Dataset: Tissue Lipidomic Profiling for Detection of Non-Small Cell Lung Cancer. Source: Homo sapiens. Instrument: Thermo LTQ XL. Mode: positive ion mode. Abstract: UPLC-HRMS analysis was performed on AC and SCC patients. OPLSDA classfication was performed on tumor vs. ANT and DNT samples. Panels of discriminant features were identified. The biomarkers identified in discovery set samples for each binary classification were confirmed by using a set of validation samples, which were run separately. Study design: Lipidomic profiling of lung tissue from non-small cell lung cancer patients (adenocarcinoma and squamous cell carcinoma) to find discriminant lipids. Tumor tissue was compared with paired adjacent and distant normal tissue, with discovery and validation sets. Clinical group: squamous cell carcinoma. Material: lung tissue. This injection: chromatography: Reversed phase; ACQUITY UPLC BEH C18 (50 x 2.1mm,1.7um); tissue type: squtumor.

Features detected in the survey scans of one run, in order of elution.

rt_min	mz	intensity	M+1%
2.87	125.0711	6.4e5	-
2.87	532.4343	6.0e5	48
2.87	121.1072	5.8e5	-
2.87	364.3207	5.2e5	-
2.89	429.4047	1.5e6	31
2.91	546.3914	1.0e6	35
2.93	674.4752	2.9e6	38
2.93	124.0871	2.1e6	-
2.93	130.1591	1.5e6	-
2.95	144.9821	2.2e6	-
2.95	172.2059	1.2e6	-
2.95	146.9803	9.9e5	-
2.95	728.5879	8.3e5	42
2.97	443.4203	1.3e6	30
2.97	122.0715	1.0e6	-
2.97	712.5924	6.9e5	46
2.97	362.3262	5.8e5	-
2.97	134.0713	5.7e5	-
2.99	569.4305	7.8e5	-
2.99	116.1437	7.1e5	-
3.01	452.3216	6.9e6	-
3.01	684.5615	8.4e5	44
3.01	382.3677	5.4e5	-
3.03	136.0869	8.9e5	-
3.03	415.3892	8.6e5	-
3.03	195.1227	6.2e5	-
3.07	939.5951	2.6e6	60
3.07	955.5689	1.7e6	70
3.07	642.4358	6.6e5	-
3.09	820.5466	2.1e6	39
3.09	205.0683	1.1e6	-
3.11	144.1019	2.2e6	-
3.11	381.0791	1.4e6	-
3.11	708.4959	1.2e6	40
3.11	640.5358	9.4e5	-
3.11	227.0702	6.0e5	-
3.11	103.9591	5.3e5	-
3.11	858.5837	5.2e5	53
3.13	146.1651	2.7e6	10
3.13	372.2929	2.0e6	-
3.13	812.5424	1.3e6	43
3.13	140.0682	1.0e6	-
3.13	378.3341	9.2e5	-
3.13	863.5630	5.6e5	-
3.15	528.4622	2.2e6	46
3.15	266.1725	9.6e5	-
3.15	668.5669	8.9e5	46
3.15	623.6451	8.6e5	-
3.15	620.4654	6.5e5	-
3.15	528.4975	6.3e5	-
3.15	104.0710	5.6e5	-
3.17	636.4601	9.6e5	28
3.19	488.3944	2.6e6	32
3.19	457.2769	2.1e6	24
3.19	826.5949	1.6e6	48
3.19	360.3235	1.2e6	-
3.19	890.5900	1.0e6	55
3.19	408.3356	8.4e5	-
3.19	596.5094	8.1e5	43
3.19	353.3523	6.2e5	-
3.19	339.3727	5.6e5	-
3.21	649.6602	4.1e6	47
3.21	321.3151	2.0e6	22
3.21	839.5619	1.3e6	-
3.21	773.5514	7.5e5	-
3.23	628.4309	1.4e6	46
3.23	691.5384	5.7e5	54
3.23	602.4153	5.6e5	-
3.25	407.3325	5.3e6	-
3.25	774.5637	4.3e6	47
3.25	834.5273	5.1e5	52
3.27	624.4467	2.9e6	46
3.27	772.5483	1.7e6	-
3.27	552.4830	1.1e6	32
3.27	852.6107	7.4e5	68
3.27	756.5168	6.2e5	-
3.28	427.3568	8.1e5	-
3.28	386.3991	5.3e5	-
3.30	297.2787	7.0e5	-
3.30	446.3743	5.2e5	-
3.32	796.5466	2.1e6	55
3.32	583.4143	1.1e6	49
3.32	571.3963	5.4e5	-
3.34	816.5736	5.0e6	45
3.34	538.3866	3.1e6	30
3.34	564.4023	2.9e6	37
3.34	624.5405	1.8e6	44
3.34	568.4273	1.5e6	44
3.34	508.4571	9.7e5	36
3.34	158.1539	5.5e5	-
3.34	605.3963	5.0e5	-
3.36	632.4647	7.7e6	39
3.36	550.3923	2.8e6	38
3.36	524.4672	2.3e6	34
3.36	874.5797	1.2e6	50
3.36	165.0910	9.9e5	-
3.36	717.5540	7.9e5	39
3.36	551.4243	5.6e5	-
3.38	484.4721	6.0e6	34
3.38	498.4515	5.0e6	32
3.38	453.3248	1.7e6	-
3.38	867.5166	1.1e6	50
3.38	622.5037	8.4e5	46
3.38	400.3244	5.6e5	-
3.38	654.4466	5.1e5	51
3.40	884.5431	4.5e6	64
3.40	166.0863	6.8e5	-
3.40	889.4985	5.4e5	63
3.42	464.4309	9.4e5	30
3.42	722.5351	8.2e5	-
3.42	488.3769	6.5e5	34
3.44	694.5009	5.0e5	-
3.46	683.4624	2.5e6	30
3.46	398.2325	9.6e5	-
3.46	560.5035	7.4e5	51
3.46	656.4517	5.5e5	-
3.48	625.4096	2.3e6	50
3.48	596.2227	1.1e6	53
3.50	580.5143	2.5e6	30
3.50	445.3673	7.0e5	-
3.50	668.5671	6.7e5	-
3.50	420.4046	6.1e5	-
3.52	590.4542	3.9e6	35
3.52	647.5122	3.7e6	40
3.52	484.3245	1.5e6	37
3.52	670.4679	1.1e6	42
3.52	810.5275	5.9e5	61
3.52	749.5530	5.5e5	-
3.54	547.5197	2.6e6	39
3.54	327.2528	1.8e6	-
3.54	587.5120	1.6e6	42
3.54	564.4385	1.4e6	47
3.54	328.3036	7.1e5	-
3.54	623.5832	5.5e5	-
3.56	493.3497	2.3e6	30
3.56	436.4148	1.6e6	30
3.56	476.4074	1.2e6	37
3.56	454.4253	1.1e6	34
3.56	509.3246	6.5e5	53
3.56	530.3118	6.3e5	-
3.56	360.3622	5.3e5	-
3.58	843.5166	1.6e6	58
3.58	846.5520	8.1e5	53
3.60	860.5432	5.7e6	57
3.60	786.5279	8.7e5	-
3.60	431.3519	8.4e5	40
3.62	672.4568	3.5e6	37
3.62	841.5779	3.0e6	-
3.62	464.3725	1.1e6	30
3.62	825.5053	6.1e5	41
3.62	865.4979	6.0e5	-
3.64	614.4519	1.1e6	46
3.64	695.5092	9.4e5	44
3.64	620.4649	7.0e5	39
3.66	594.4492	9.3e5	-
3.66	588.4360	5.9e5	-
3.66	616.4703	5.8e5	-
3.68	566.4543	7.3e6	32
3.68	700.4908	2.5e6	46
3.70	548.4074	5.1e6	33
3.70	536.4882	2.7e6	34
3.70	612.1631	2.4e6	-
3.70	443.4207	1.9e6	-
3.70	613.1636	1.6e6	-
3.70	841.4986	1.5e6	-
3.70	415.3892	1.4e6	29
3.70	614.1610	1.1e6	44
3.70	419.3517	9.3e5	-
3.70	698.4733	8.7e5	39
3.70	610.4081	5.1e5	-
3.72	522.3917	2.8e6	29
3.72	429.4044	1.9e6	30
3.72	792.5739	1.7e6	48
3.72	552.1965	1.6e6	48
3.72	539.4288	1.3e6	42
3.72	513.4133	5.8e5	-
3.72	768.5528	5.0e5	-
3.74	726.5063	4.8e6	48
3.74	442.4001	4.6e6	25
3.74	819.5164	3.7e6	44
3.74	595.4115	1.6e6	45
3.74	268.2997	1.1e6	-
3.74	573.4296	8.3e5	-
3.74	621.4274	7.9e5	-
3.74	796.6282	6.5e5	-
3.76	776.5221	3.2e6	45
3.76	801.5047	1.3e6	32
3.76	429.3512	1.3e6	23
3.76	434.3063	8.9e5	-
3.76	842.5019	7.3e5	-
3.76	845.6085	7.0e5	-
3.76	698.5093	5.9e5	-
3.76	611.4448	5.9e5	-
3.76	780.5161	5.0e5	60
3.77	422.3030	2.7e6	25
3.77	618.4857	2.3e6	38
3.77	556.5296	1.6e6	35
3.77	607.4115	1.4e6	32
3.77	633.4272	9.7e5	36
3.77	498.3399	9.6e5	48
